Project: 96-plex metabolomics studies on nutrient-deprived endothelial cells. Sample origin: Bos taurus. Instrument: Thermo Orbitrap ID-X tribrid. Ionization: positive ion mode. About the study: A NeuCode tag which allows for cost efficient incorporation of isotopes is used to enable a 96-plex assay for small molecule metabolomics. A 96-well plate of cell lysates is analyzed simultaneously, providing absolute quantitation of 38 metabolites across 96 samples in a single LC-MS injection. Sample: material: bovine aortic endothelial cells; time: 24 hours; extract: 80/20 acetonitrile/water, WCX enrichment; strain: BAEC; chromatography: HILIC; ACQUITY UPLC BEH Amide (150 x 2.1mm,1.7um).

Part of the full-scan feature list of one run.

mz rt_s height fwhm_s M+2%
316.321 147 1.4e6 5 2
312.363 153 2.3e6 7 2
309.327 184 2.6e6 13 2
258.279 190 1.2e6 8 -
315.289 191 2.0e6 9 -
317.334 203 2.3e6 6 -
318.338 203 1.4e6 8 -
256.177 210 3.3e6 11 -
319.270 213 5.9e6 8 -
259.350 215 2.6e6 6 -
259.359 215 2.1e6 6 -
291.319 222 1.3e6 11 4
310.219 228 2.2e6 11 -
308.207 228 1.4e6 11 -
254.125 230 8.5e6 9 1
258.341 248 1.2e6 31 -
230.167 253 1.6e6 8 -
231.676 256 1.1e6 16 -
230.167 258 1.9e6 17 -
250.273 259 1.2e6 20 -
252.315 264 1.3e6 11 -
248.284 265 2.4e6 11 -
254.330 265 2.2e6 5 -
248.281 265 1.7e6 20 -
257.350 265 1.6e6 11 -
255.336 267 2.6e7 13 -
256.331 267 1.6e7 13 -
258.346 267 7.1e6 13 -
252.322 267 3.1e6 13 -
254.330 270 2.6e6 6 -
254.316 270 1.3e6 19 -
254.248 270 1.1e6 8 -
255.336 271 3.0e7 8 -
256.331 271 2.1e7 5 -
254.340 271 5.8e6 19 -
249.287 271 5.2e6 19 -
252.322 271 3.9e6 5 8
249.299 271 2.2e6 20 9
257.350 271 2.2e6 6 -
252.315 271 1.9e6 13 -
254.334 271 1.8e6 17 -
251.311 271 1.4e6 14 -
253.325 271 1.1e6 19 -
258.346 273 8.2e6 9 -
255.325 273 1.8e6 19 -
253.309 273 1.4e6 13 7
254.248 278 1.4e6 6 -
242.315 284 2.0e6 6 -
256.331 285 2.2e6 7 -
228.303 285 2.1e6 6 -
235.281 286 2.5e6 5 -
238.203 286 1.2e6 8 28
256.238 287 1.1e6 8 -
230.166 287 8.9e6 8 -
231.676 287 4.5e6 8 -
226.130 287 2.7e6 8 -
227.296 287 2.2e6 6 -
229.309 287 1.9e6 6 -
230.170 287 1.2e6 8 -
229.318 287 1.1e6 6 -
229.159 287 1.1e6 6 -
239.305 287 6.0e6 6 -
241.317 287 2.7e6 6 -
256.177 288 7.3e6 6 -
228.303 288 2.6e6 6 -
228.144 288 1.5e6 6 -
227.302 288 1.5e6 8 -
230.315 288 1.2e6 8 -
238.298 289 2.7e6 5 -
246.088 332 1.6e6 7 -
243.283 344 1.1e6 4 -
242.277 348 3.4e6 5 -
243.282 348 3.2e6 4 -
243.282 350 4.6e6 4 -
242.284 351 6.9e6 15 -
242.277 351 6.6e6 5 -
243.283 355 7.4e6 5 1
242.277 356 7.5e6 3 13
242.284 357 7.8e6 10 -
242.284 359 7.1e6 4 -
242.161 367 2.8e6 26 -
242.162 370 2.7e6 10 -
242.284 374 9.8e6 13 -
242.284 383 1.1e7 17 -
243.288 385 1.8e6 8 -
244.211 386 4.3e6 16 -
245.217 388 3.7e6 15 -
245.235 389 1.1e6 16 -
242.285 402 1.4e6 7 -
212.116 403 2.4e7 6 -
211.119 403 1.5e7 6 -
215.144 403 1.5e7 11 -
213.126 403 1.3e7 6 -
216.141 403 1.2e7 13 -
208.133 405 5.8e6 6 -
213.120 405 2.2e6 11 -
212.122 405 1.5e6 11 -
216.147 406 1.4e6 11 -
217.145 406 1.1e6 13 -
213.126 408 1.3e7 8 -
246.241 410 1.8e6 11 -
242.285 416 2.4e6 11 -
208.133 419 1.4e7 6 -
215.144 419 6.0e6 6 -
217.151 419 3.9e6 14 -
209.137 421 2.3e6 9 -
208.133 422 9.8e6 6 -
214.123 422 3.6e6 11 -
215.144 424 5.4e6 9 -
217.151 425 2.3e6 5 -
214.123 426 2.1e6 19 -
213.247 428 2.3e6 8 24
215.260 428 2.2e6 10 -
214.256 428 2.0e6 13 -
211.240 428 1.7e6 9 23
212.244 428 1.3e6 9 -
215.262 428 1.2e6 14 -
211.238 428 1.2e6 9 24
213.249 429 2.9e6 11 -
214.254 429 2.4e6 13 9
214.251 429 1.8e6 13 -
213.126 430 2.5e6 24 -
243.228 431 1.2e7 9 -
242.213 431 8.0e6 9 -
245.232 431 7.7e6 10 -
243.213 431 5.7e6 11 -
245.211 431 5.7e6 11 -
241.209 431 1.2e6 6 -
213.252 431 2.3e6 13 -
217.151 431 1.6e6 9 -
245.235 432 1.3e7 10 -
244.228 432 1.3e7 9 -
242.225 432 1.3e7 10 -
244.216 432 1.2e7 9 -
244.231 432 1.2e7 10 -
245.240 432 1.2e7 9 -
244.210 432 1.2e7 9 -
244.237 432 1.1e7 10 -
242.222 432 1.1e7 9 -
245.219 432 1.1e7 6 -
245.222 432 1.0e7 8 -
244.219 432 9.1e6 9 -
245.213 432 8.3e6 9 -
245.229 432 7.0e6 9 -
242.200 432 4.5e6 11 -
242.216 434 1.3e7 9 -
242.203 434 1.2e7 9 -
243.225 434 1.2e7 10 -
245.243 434 1.2e7 9 -
243.231 434 1.1e7 11 -
244.234 434 1.1e7 8 -
245.237 434 1.0e7 11 -
245.216 434 9.9e6 9 -
243.222 434 9.9e6 10 -
243.219 434 9.9e6 9 -
242.219 434 9.6e6 9 -
244.226 434 9.3e6 9 -
245.225 434 9.2e6 11 -
243.207 434 9.1e6 9 -
243.216 434 8.8e6 9 -
244.213 434 8.7e6 9 -
242.210 434 8.5e6 9 -
242.206 434 7.3e6 9 -
242.198 434 7.0e6 8 10
243.204 434 6.7e6 11 -
243.210 434 1.1e7 9 -
242.192 434 1.0e7 11 -
244.223 434 9.8e6 9 -
248.233 436 7.3e6 6 -
215.144 436 2.3e6 18 -
208.133 436 1.9e6 14 -
211.144 442 1.5e6 14 -
217.151 442 1.1e6 11 -
242.284 445 7.6e6 29 -
238.230 450 1.4e6 28 -
208.234 450 1.2e6 22 -
209.238 452 2.0e6 9 -
246.301 453 1.2e6 5 -
215.144 453 1.3e6 30 -
242.285 454 6.4e6 3 18
209.240 455 1.7e6 17 -
207.220 455 1.1e6 11 -
245.295 456 5.0e6 5 -
245.295 458 8.4e6 5 -
216.141 458 1.1e6 22 -
243.297 459 4.6e6 3 -
244.299 459 1.4e6 2 -
242.291 461 5.7e6 5 -
248.295 461 2.8e6 9 -
250.302 461 1.2e6 9 -
245.295 462 1.1e7 6 9
242.285 462 8.6e6 14 -
244.289 462 3.7e6 9 -
246.301 462 7.4e6 13 -
248.199 464 1.4e6 5 -
211.250 466 2.4e6 26 -
236.247 467 3.4e6 14 -
237.251 467 3.2e6 19 -
236.244 467 2.8e6 14 -
239.202 467 2.0e6 9 -
